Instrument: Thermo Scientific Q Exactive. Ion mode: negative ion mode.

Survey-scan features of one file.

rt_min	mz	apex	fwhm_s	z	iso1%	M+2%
12.10	243.090	1.4e5	27	-	-	-
12.11	159.030	5.3e5	14	-	-	-
12.11	74.044	2.1e5	11	-	-	-
12.11	350.109	1.0e6	17	-	-	-
12.11	114.056	4.0e5	3	-	-	-
12.11	166.995	1.3e5	18	-	-	-
12.12	220.945	6.0e5	12	-	-	-
12.12	219.046	2.9e5	37	-	-	-
12.12	134.047	4.0e5	5	-	-	-
12.12	117.999	1.5e5	11	-	-	-
12.12	162.839	1.4e5	4	-	-	-
12.13	244.972	2.8e5	3	-	-	-
12.14	215.033	9.9e5	39	-	-	-
12.14	89.024	9.6e5	5	-	-	-
12.14	241.012	7.4e5	7	1	11	-
12.14	225.054	4.1e5	29	-	-	-
12.14	87.009	2.6e5	11	-	-	-
12.14	187.097	2.4e5	7	-	-	-
12.14	87.027	4.1e5	9	-	-	-
12.15	131.090	3.3e5	116	-	-	-
12.15	365.139	1.6e5	27	-	-	-
12.15	74.999	6.6e5	5	-	-	-
12.15	73.020	4.7e5	8	-	-	-
12.15	117.075	3.7e5	9	-	-	-
12.15	245.223	2.8e5	8	-	-	-
12.15	160.842	1.9e5	6	-	-	-
12.15	110.045	1.3e5	27	-	-	-
12.16	92.063	3.2e5	2	-	-	-
12.16	153.059	1.6e5	7	-	-	-
12.17	148.051	6.2e5	5	-	-	-
12.18	92.006	3.8e5	13	-	-	-
12.18	290.088	2.1e5	11	-	-	-
12.18	370.156	9.6e5	33	-	-	-
12.19	245.220	3.6e5	32	-	-	-
12.19	119.035	2.7e5	9	-	-	-
12.19	161.045	2.0e5	32	-	-	-
12.19	117.038	9.0e5	36	-	-	-
12.19	148.051	6.0e5	2	-	-	-
12.19	73.020	5.5e5	4	-	-	-
12.19	186.080	2.0e5	33	-	-	-
12.19	120.057	1.9e5	36	-	-	-
12.19	114.936	1.6e5	4	-	-	-
12.20	131.044	6.6e5	12	-	-	-
12.20	134.047	3.7e5	4	-	-	-
12.20	71.013	2.9e5	34	-	-	-
12.20	242.052	2.4e5	25	-	-	-
12.20	102.046	1.8e5	36	-	-	-
12.20	223.056	8.1e5	3	-	-	-
12.20	327.100	4.7e5	42	-	-	-
12.20	135.048	2.3e5	37	-	-	-
12.20	118.083	1.4e5	5	-	-	-
12.21	153.058	1.6e5	2	-	-	-
12.21	125.900	1.2e5	3	-	-	-
12.21	220.950	5.3e5	10	-	-	-
12.21	76.039	3.2e5	9	-	-	-
12.21	135.045	3.0e5	89	-	-	-
12.21	247.949	1.5e5	13	-	-	-
12.22	128.035	8.2e5	8	-	-	-
12.22	74.999	7.3e5	2	-	-	-
12.22	148.051	6.8e5	8	-	-	-
12.22	73.029	5.0e5	4	-	-	-
12.22	131.035	3.2e5	28	-	-	-
12.22	105.071	1.3e5	10	-	-	-
12.22	247.101	6.5e5	36	-	-	-
12.22	239.077	5.1e5	36	1	11	-
12.22	102.056	4.7e5	13	-	-	-
12.22	114.056	4.1e5	4	-	-	-
12.22	113.024	2.6e5	42	-	-	-
12.22	431.180	2.0e5	24	-	-	-
12.22	373.164	1.7e5	30	-	-	-
12.23	74.044	2.3e5	12	-	-	-
12.23	117.033	1.6e5	34	-	-	-
12.23	169.070	1.5e5	31	-	-	-
12.23	248.194	1.4e5	10	-	-	-
12.23	123.091	1.3e5	11	-	-	-
12.23	105.072	1.6e5	25	-	-	-
12.24	183.069	7.4e5	38	-	-	-
12.24	122.045	6.6e5	12	-	-	-
12.25	128.035	7.8e5	3	-	-	-
12.25	250.076	3.5e5	45	-	-	-
12.25	76.039	3.4e5	5	-	-	-
12.25	91.058	1.4e5	20	-	-	-
12.25	135.030	4.6e5	42	-	-	-
12.25	134.047	3.7e5	2	1	6	-
12.26	246.100	9.1e5	38	-	-	-
12.26	100.030	8.7e5	37	-	-	-
12.26	123.092	1.6e5	27	-	-	-
12.26	327.088	1.4e5	21	-	-	-
12.26	182.066	1.4e5	33	-	-	-
12.26	125.052	1.2e5	31	-	-	-
12.26	166.062	1.0e6	35	-	-	-
12.26	221.160	4.7e5	5	-	-	-
12.26	143.107	3.3e5	12	-	-	-
12.26	143.023	2.6e5	44	-	-	-
12.26	267.079	2.5e5	42	-	-	-
12.26	125.900	1.3e5	2	-	-	-
12.26	288.139	1.2e5	17	-	-	-
12.27	74.999	6.8e5	3	-	-	-
12.27	92.006	4.2e5	14	-	-	-
12.27	74.003	2.5e5	13	-	-	-
